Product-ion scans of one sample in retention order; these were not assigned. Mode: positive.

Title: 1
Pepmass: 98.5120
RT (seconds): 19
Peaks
m=44.9794 h=0.06
m=53.9391 h=0.07
m=55.9342 h=0.15
m=56.9636 h=0.14
m=68.9525 h=0.22
m=77.9986 h=0.10
m=84.0021 h=0.06
m=87.0048 h=1.00
m=87.0311 h=0.06
m=88.0057 h=0.07
m=88.9492 h=0.05
m=90.9474 h=0.24
m=91.9485 h=0.06
m=92.9448 h=0.05
m=93.0087 h=0.10
m=95.0151 h=0.07
m=96.0087 h=0.18

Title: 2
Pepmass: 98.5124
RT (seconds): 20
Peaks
m=55.9346 h=0.48
m=56.9644 h=0.51
m=56.9751 h=0.11
m=68.9524 h=0.12
m=72.9405 h=0.12
m=86.9630 h=0.15
m=87.0042 h=1.00
m=87.0649 h=0.12
m=89.9505 h=0.12
m=89.9635 h=0.24
m=90.9475 h=0.64
m=93.0142 h=0.17
m=95.0134 h=0.14
m=96.0097 h=0.73
m=97.0100 h=0.49

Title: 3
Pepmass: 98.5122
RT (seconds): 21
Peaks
m=55.9351 h=0.13
m=57.9358 h=0.13
m=68.9514 h=0.15
m=77.9980 h=0.10
m=78.1080 h=0.06
m=86.0060 h=0.12
m=87.0038 h=1.00
m=88.0023 h=0.18
m=90.9474 h=0.51
m=92.9481 h=0.08
m=94.0120 h=0.09
m=94.0279 h=0.09
m=94.9420 h=0.07
m=95.0116 h=0.13
m=95.9664 h=0.07
m=96.0090 h=0.36
m=97.0092 h=0.10

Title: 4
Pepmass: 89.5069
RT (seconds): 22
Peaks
m=53.9387 h=0.03
m=55.9345 h=0.27
m=56.9346 h=0.04
m=67.9519 h=0.04
m=68.9517 h=0.17
m=72.9366 h=0.03
m=78.0002 h=0.05
m=86.0057 h=0.08
m=87.0038 h=1.00
m=88.0026 h=0.05

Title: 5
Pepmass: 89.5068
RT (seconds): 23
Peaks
m=53.9387 h=0.05
m=55.9347 h=0.20
m=57.9327 h=0.04
m=68.9521 h=0.26
m=84.0034 h=0.06
m=86.9630 h=0.05
m=87.0045 h=1.00

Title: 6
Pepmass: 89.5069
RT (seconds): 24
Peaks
m=53.9391 h=0.05
m=55.9356 h=0.22
m=57.9334 h=0.05
m=67.9522 h=0.04
m=68.9519 h=0.34
m=77.9578 h=0.06
m=86.0056 h=0.06
m=87.0046 h=1.00

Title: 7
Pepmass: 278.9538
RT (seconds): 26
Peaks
m=95.0858 h=0.08
m=98.9755 h=0.16
m=104.9920 h=1.00
m=121.1024 h=0.07
m=134.9959 h=0.12
m=135.0446 h=0.08
m=137.9058 h=0.07
m=150.9699 h=0.13
m=152.9284 h=0.15
m=153.0073 h=0.24
m=154.9077 h=0.17
m=157.0668 h=0.06
m=157.9761 h=0.09
m=168.9788 h=0.09
m=171.0370 h=0.06
m=175.9846 h=0.12
m=177.0068 h=0.09
m=194.0303 h=0.06
m=195.0173 h=0.18
m=196.9171 h=0.25
m=214.9277 h=0.09
m=241.0664 h=0.06

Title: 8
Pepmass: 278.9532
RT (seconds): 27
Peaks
m=95.0848 h=0.08
m=98.0281 h=0.09
m=98.9762 h=0.29
m=104.9920 h=1.00
m=105.9962 h=0.08
m=116.9877 h=0.08
m=121.0060 h=0.10
m=132.9595 h=0.10
m=135.0054 h=0.09
m=137.9058 h=0.11
m=153.0059 h=0.21
m=153.0710 h=0.09
m=154.9070 h=0.24
m=168.9783 h=0.12
m=173.9853 h=0.08
m=175.9851 h=0.16
m=183.1727 h=0.08
m=195.0172 h=0.09
m=196.9169 h=0.23
m=201.0437 h=0.10
m=219.0589 h=0.09
m=277.1207 h=0.08

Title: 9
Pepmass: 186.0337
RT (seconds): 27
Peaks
m=78.9967 h=0.05
m=90.9493 h=0.06
m=91.0539 h=0.06
m=97.0071 h=0.85
m=101.0180 h=0.07
m=102.9971 h=0.17
m=104.9916 h=0.12
m=119.0283 h=0.07
m=120.0231 h=0.05
m=121.0082 h=0.10
m=131.9747 h=0.05
m=137.0369 h=0.08
m=138.0310 h=0.08
m=139.0178 h=0.34
m=144.0228 h=0.06
m=145.0078 h=0.30
m=145.9908 h=0.04
m=162.0327 h=0.09
m=163.0184 h=0.39
m=164.9837 h=0.09
m=181.0282 h=1.00
m=181.9885 h=0.05

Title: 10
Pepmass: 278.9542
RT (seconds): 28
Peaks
m=95.0861 h=0.15
m=98.9746 h=0.26
m=104.9925 h=1.00
m=105.9971 h=0.20
m=116.9862 h=0.15
m=128.9639 h=0.14
m=131.9757 h=0.14
m=133.0188 h=0.13
m=134.9960 h=0.15
m=137.0078 h=0.12
m=149.0240 h=0.27
m=153.0075 h=0.26
m=154.9070 h=0.32
m=158.9965 h=0.11
m=174.9680 h=0.22
m=177.9800 h=0.16
m=184.9890 h=0.12
m=195.0166 h=0.27
m=196.9185 h=0.21
m=213.0184 h=0.13
m=214.9311 h=0.18
m=218.1184 h=0.11

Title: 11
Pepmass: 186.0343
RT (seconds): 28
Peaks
m=90.9467 h=0.04
m=93.0707 h=0.05
m=97.0075 h=0.54
m=102.9972 h=0.12
m=104.9922 h=0.09
m=108.9564 h=0.06
m=113.9637 h=0.04
m=115.0531 h=0.03
m=119.0279 h=0.04
m=120.0224 h=0.03
m=121.0083 h=0.14
m=131.9756 h=0.05
m=134.9729 h=0.03
m=137.0392 h=0.03
m=139.0179 h=0.32
m=140.0223 h=0.03
m=145.0069 h=0.23
m=162.0343 h=0.06
m=163.0180 h=0.33
m=181.0286 h=1.00
m=181.9889 h=0.04
m=182.0331 h=0.05

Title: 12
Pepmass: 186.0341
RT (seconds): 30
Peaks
m=78.9983 h=0.04
m=90.9476 h=0.05
m=97.0077 h=0.86
m=99.0031 h=0.04
m=101.0188 h=0.04
m=102.9985 h=0.10
m=104.9922 h=0.11
m=108.9575 h=0.04
m=121.0072 h=0.12
m=131.9747 h=0.08
m=134.9736 h=0.05
m=137.0385 h=0.09
m=139.0177 h=0.54
m=140.0234 h=0.05
m=145.0072 h=0.25
m=146.0183 h=0.04
m=162.0346 h=0.09
m=163.0178 h=0.56
m=164.0276 h=0.09
m=164.9854 h=0.17
m=181.0288 h=1.00
m=182.0322 h=0.05

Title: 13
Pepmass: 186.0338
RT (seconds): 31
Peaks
m=78.9967 h=0.08
m=97.0073 h=0.43
m=101.0176 h=0.06
m=102.9974 h=0.10
m=104.9922 h=0.09
m=108.9578 h=0.11
m=111.0808 h=0.03
m=119.0301 h=0.03
m=121.0071 h=0.13
m=131.9732 h=0.03
m=137.0393 h=0.05
m=139.0182 h=0.41
m=145.0074 h=0.30
m=146.0171 h=0.03
m=162.0336 h=0.09
m=163.0183 h=0.36
m=164.0290 h=0.06
m=164.9840 h=0.09
m=172.9483 h=0.03
m=181.0280 h=1.00
m=182.0298 h=0.08
m=186.0333 h=0.04

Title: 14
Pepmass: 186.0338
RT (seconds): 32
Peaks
m=78.9977 h=0.04
m=90.9478 h=0.04
m=97.0075 h=0.39
m=101.0184 h=0.06
m=102.9970 h=0.06
m=104.0575 h=0.02
m=104.9917 h=0.09
m=108.9584 h=0.03
m=119.0288 h=0.04
m=121.0079 h=0.09
m=122.0117 h=0.02
m=131.9736 h=0.06
m=139.0185 h=0.33
m=140.0218 h=0.04
m=144.0238 h=0.05
m=145.0074 h=0.18
m=154.9068 h=0.05
m=155.0053 h=0.03
m=162.0338 h=0.10
m=163.0178 h=0.29
m=164.9844 h=0.04
m=181.0288 h=1.00

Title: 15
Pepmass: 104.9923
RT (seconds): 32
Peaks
m=61.0274 h=0.31
m=93.0205 h=0.31
m=95.0477 h=0.32
m=97.0060 h=1.00
m=99.0023 h=0.28
m=100.0053 h=0.21
m=103.0559 h=0.23
m=103.1301 h=0.13

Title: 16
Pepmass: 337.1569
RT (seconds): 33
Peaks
m=88.9687 h=0.06
m=90.9469 h=0.08
m=91.0545 h=0.07
m=104.9916 h=0.07
m=136.9515 h=0.06
m=151.0206 h=0.09
m=154.9081 h=0.10
m=165.0359 h=0.08
m=196.9167 h=0.13
m=237.9437 h=0.06
m=253.0871 h=0.09
m=255.1050 h=0.16
m=273.1153 h=0.23
m=274.1173 h=0.07
m=291.1248 h=1.00
m=292.1280 h=0.07
m=296.1335 h=0.11
m=297.1371 h=0.07
m=309.1362 h=0.46
m=310.1398 h=0.08
m=314.1413 h=0.49
m=315.1422 h=0.13

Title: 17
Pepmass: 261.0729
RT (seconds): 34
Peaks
m=98.9755 h=1.00
m=112.9701 h=0.09
m=116.9858 h=0.42
m=134.9966 h=0.36
m=146.9737 h=0.18
m=153.0063 h=0.95
m=154.9052 h=0.09
m=155.0840 h=0.18
m=158.0104 h=0.11
m=158.9957 h=0.22
m=159.9684 h=0.11
m=176.0228 h=0.21
m=176.9879 h=0.10
m=177.0066 h=0.33
m=177.9797 h=0.12
m=181.0257 h=0.10
m=195.0172 h=0.46
m=201.1851 h=0.18
m=213.0906 h=0.17
m=219.1946 h=0.15
m=254.9906 h=0.09
m=261.0741 h=0.12

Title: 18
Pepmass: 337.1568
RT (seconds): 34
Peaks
m=90.9481 h=0.08
m=100.9686 h=0.08
m=104.9924 h=0.10
m=108.9582 h=0.18
m=138.9839 h=0.12
m=141.0003 h=0.09
m=154.9073 h=0.07
m=195.9172 h=0.07
m=196.9179 h=0.17
m=255.1034 h=0.31
m=256.1056 h=0.07
m=271.0973 h=0.09
m=273.1149 h=0.38
m=291.1245 h=1.00
m=292.1287 h=0.14
m=296.1341 h=0.09
m=309.1349 h=0.67
m=310.1391 h=0.13
m=311.1375 h=0.09
m=314.1410 h=0.62
m=315.1439 h=0.10
m=337.1560 h=0.08

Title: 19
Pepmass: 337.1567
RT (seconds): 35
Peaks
m=104.9929 h=0.11
m=108.9572 h=0.16
m=114.9471 h=0.08
m=118.9790 h=0.08
m=122.9893 h=0.10
m=126.9852 h=0.11
m=138.9950 h=0.08
m=141.0005 h=0.11
m=146.9919 h=0.12
m=150.9693 h=0.11
m=156.9978 h=0.10
m=164.9841 h=0.08
m=195.9180 h=0.12
m=196.9177 h=0.11
m=255.1057 h=0.40
m=271.1001 h=0.25
m=273.1146 h=0.61
m=291.1241 h=1.00
m=292.1282 h=0.18
m=296.1304 h=0.21
m=309.1355 h=0.68
m=314.1414 h=0.67

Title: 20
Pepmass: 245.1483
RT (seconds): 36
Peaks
m=101.0187 h=0.15
m=108.9579 h=0.12
m=119.0194 h=0.17
m=121.0085 h=0.19
m=128.0623 h=0.12
m=132.9574 h=0.17
m=135.1175 h=0.12
m=137.0299 h=0.32
m=139.0226 h=0.26
m=144.0785 h=0.12
m=145.0082 h=0.57
m=160.0455 h=0.22
m=161.0300 h=0.15
m=163.0181 h=0.28
m=176.9844 h=0.17
m=179.0411 h=0.13
m=181.0287 h=1.00
m=182.0345 h=0.16
m=193.9872 h=0.13
m=205.0295 h=0.15
m=230.9608 h=0.14
m=245.1502 h=0.22

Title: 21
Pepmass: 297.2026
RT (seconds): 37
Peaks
m=95.0857 h=0.07
m=108.9588 h=0.12
m=113.9640 h=0.07
m=136.9044 h=0.07
m=137.9039 h=0.07
m=151.9278 h=0.11
m=152.9276 h=0.22
m=153.9087 h=0.17
m=154.9069 h=0.52
m=164.9837 h=0.07
m=165.0364 h=0.07
m=178.9798 h=0.06
m=195.9179 h=0.23
m=196.9176 h=1.00
m=214.9277 h=0.30
m=232.9384 h=0.16
m=255.1052 h=0.18
m=271.0974 h=0.14
m=273.1133 h=0.21
m=275.1516 h=0.09
m=291.1250 h=0.39
m=292.1281 h=0.11

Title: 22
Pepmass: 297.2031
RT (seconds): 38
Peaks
m=108.9578 h=0.06
m=116.9633 h=0.11
m=146.9741 h=0.06
m=148.9913 h=0.05
m=150.9689 h=0.07
m=151.0193 h=0.05
m=152.9287 h=0.31
m=154.9067 h=0.43
m=194.9167 h=0.08
m=195.9188 h=0.26
m=196.9173 h=1.00
m=213.0214 h=0.06
m=213.9297 h=0.09
m=214.9290 h=0.17
m=232.9396 h=0.23
m=237.9444 h=0.05
m=253.0871 h=0.09
m=255.1062 h=0.10
m=257.2468 h=0.17
m=271.1004 h=0.13
m=273.1140 h=0.11
m=291.1246 h=0.24

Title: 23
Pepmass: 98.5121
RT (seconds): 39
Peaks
m=55.9338 h=0.40
m=67.9663 h=0.11
m=68.9537 h=0.09
m=86.0063 h=0.08
m=87.0042 h=1.00
m=87.0754 h=0.15
m=88.0069 h=0.09
m=88.9522 h=0.12
m=90.9479 h=0.87
m=91.0575 h=0.10
m=93.9575 h=0.10
m=94.0132 h=0.21
m=96.0094 h=0.50
m=97.0094 h=0.26

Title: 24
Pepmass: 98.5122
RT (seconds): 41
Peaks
m=44.9839 h=0.04
m=53.9972 h=0.05
m=55.9344 h=0.29
m=56.9416 h=0.05
m=56.9655 h=0.06
m=65.9257 h=0.04
m=68.9524 h=0.20
m=87.0043 h=1.00
m=88.0029 h=0.05
m=88.9526 h=0.08
m=90.9479 h=0.30
m=94.0078 h=0.08
m=95.9685 h=0.14
m=96.0090 h=0.53
m=97.0107 h=0.07

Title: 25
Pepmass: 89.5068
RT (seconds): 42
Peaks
m=55.9342 h=0.32
m=68.9523 h=0.31
m=77.9994 h=0.03
m=85.0015 h=0.04
m=86.0059 h=0.06
m=86.9619 h=0.08
m=86.9750 h=0.03
m=87.0041 h=1.00

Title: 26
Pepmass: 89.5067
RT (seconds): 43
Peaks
m=55.9343 h=0.56
m=57.9347 h=0.09
m=68.9524 h=0.25
m=87.0046 h=1.00
m=88.0040 h=0.07

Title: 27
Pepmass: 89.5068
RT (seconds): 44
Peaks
m=55.9345 h=0.33
m=68.9515 h=0.22
m=72.9373 h=0.04
m=77.9565 h=0.05
m=86.0069 h=0.06
m=87.0041 h=1.00

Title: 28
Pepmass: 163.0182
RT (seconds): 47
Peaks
m=63.9285 h=0.25
m=81.0690 h=0.07
m=90.9481 h=0.09
m=92.0267 h=0.08
m=96.9629 h=0.20
m=97.0079 h=0.67
m=102.9958 h=0.23
m=103.0125 h=0.08
m=109.0588 h=0.08
m=116.9659 h=0.29
m=119.0894 h=0.08
m=119.9775 h=0.08
m=120.0573 h=0.11
m=122.9428 h=0.09
m=131.9750 h=0.11
m=137.0374 h=0.11
m=139.0188 h=1.00
m=140.9517 h=0.18
m=145.0080 h=0.17
m=146.0205 h=0.09
m=150.9500 h=0.08
m=158.9629 h=0.80

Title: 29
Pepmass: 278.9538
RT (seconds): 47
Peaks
m=90.9460 h=0.09
m=95.0837 h=0.09
m=98.9746 h=0.26
m=104.9923 h=1.00
m=105.0466 h=0.10
m=116.9858 h=0.09
m=132.9591 h=0.07
m=134.9958 h=0.07
m=152.9712 h=0.09
m=153.0069 h=0.14
m=153.0526 h=0.07
m=154.9074 h=0.11
m=158.9962 h=0.13
m=171.0359 h=0.11
m=175.9846 h=0.14
m=195.0184 h=0.10
m=196.9172 h=0.17
m=214.9304 h=0.07
m=219.0559 h=0.14
m=219.9957 h=0.07
m=232.0702 h=0.07
m=274.9514 h=0.07

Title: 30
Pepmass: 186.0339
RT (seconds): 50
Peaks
m=78.9970 h=0.08
m=90.9472 h=0.03
m=97.0075 h=0.61
m=101.0179 h=0.09
m=102.9978 h=0.06
m=108.9580 h=0.10
m=121.0071 h=0.17
m=131.9734 h=0.06
m=137.0396 h=0.10
m=139.0182 h=0.49
m=144.0236 h=0.05
m=145.0071 h=0.26
m=146.0087 h=0.05
m=152.9843 h=0.03
m=162.0346 h=0.12
m=163.0181 h=0.38
m=164.0269 h=0.03
m=164.9847 h=0.04
m=181.0290 h=1.00
m=182.0323 h=0.05
m=183.0317 h=0.03
m=186.0345 h=0.05

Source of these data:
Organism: Stereospermum acuminatissimum
Study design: Dereplication of iridoid-type compounds in an extract of Stereospermum acuminatissimum using GNPS molecular networking.
Dataset: extraction of irridoids from stereospermum genus.
Repository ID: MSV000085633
